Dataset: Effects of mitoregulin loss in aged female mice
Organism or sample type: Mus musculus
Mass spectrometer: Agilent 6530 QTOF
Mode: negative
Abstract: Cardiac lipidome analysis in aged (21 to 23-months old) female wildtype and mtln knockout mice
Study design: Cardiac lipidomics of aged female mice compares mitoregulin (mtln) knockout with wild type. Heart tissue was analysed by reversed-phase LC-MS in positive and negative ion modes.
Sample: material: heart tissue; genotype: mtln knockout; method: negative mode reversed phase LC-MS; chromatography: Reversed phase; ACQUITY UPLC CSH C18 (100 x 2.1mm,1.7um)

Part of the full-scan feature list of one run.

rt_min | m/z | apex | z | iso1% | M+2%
14.26 | 276.8 | 1.6e3 | - | - | -
14.27 | 1053.9 | 8.3e3 | 1 | 70 | 26
14.32 | 211.9 | 1.4e3 | - | - | -
14.35 | 181.1 | 8.9e2 | - | - | -
14.38 | 377.3 | 1.6e3 | 1 | 24 | -
14.39 | 230.0 | 5.6e2 | - | - | -
14.40 | 181.1 | 1.5e3 | - | - | -
14.40 | 179.1 | 6.1e2 | - | - | -
14.40 | 130.0 | 6.0e2 | - | - | -
14.49 | 1053.9 | 6.1e2 | 1 | 80 | -
14.59 | 788.5 | 6.2e2 | - | - | -
14.71 | 774.5 | 7.6e2 | 1 | 51 | -
14.72 | 850.6 | 3.5e3 | 1 | 10 | -
14.72 | 851.6 | 1.9e3 | - | - | -
14.72 | 746.5 | 7.1e2 | 1 | 74 | -
14.72 | 804.6 | 6.5e2 | - | - | -
14.73 | 878.6 | 3.3e3 | 1 | 50 | 21
14.73 | 790.5 | 2.9e3 | 1 | 48 | -
14.73 | 762.5 | 1.0e3 | 1 | 45 | -
14.73 | 854.6 | 7.8e2 | 1 | 35 | -
14.73 | 766.5 | 6.1e2 | 1 | 44 | -
14.74 | 802.6 | 5.6e2 | - | - | -
14.74 | 826.6 | 5.5e2 | 1 | 69 | -
14.76 | 852.6 | 8.2e2 | 1 | 38 | -
14.78 | 792.5 | 5.5e2 | - | - | -
14.87 | 211.9 | 2.7e3 | - | - | -
14.89 | 380.7 | 5.6e2 | - | - | -
14.98 | 126.9 | 8.2e3 | - | - | -
14.99 | 1190.1 | 2.3e3 | 1 | 102 | -
15.09 | 1258.1 | 6.9e3 | 1 | 97 | -
15.11 | 147.0 | 1.8e3 | - | - | -
15.17 | 131.0 | 1.1e3 | - | - | -
15.18 | 1326.2 | 1.9e3 | 1 | 106 | -
15.23 | 276.8 | 3.1e3 | - | - | -
15.28 | 444.6 | 8.6e2 | - | - | -
15.31 | 181.1 | 5.6e2 | - | - | -
17.53 | 341.9 | 7.9e2 | - | - | -
17.66 | 316.9 | 8.0e2 | - | - | -
17.67 | 113.0 | 7.6e3 | - | - | -
17.67 | 249.0 | 1.1e3 | - | - | -
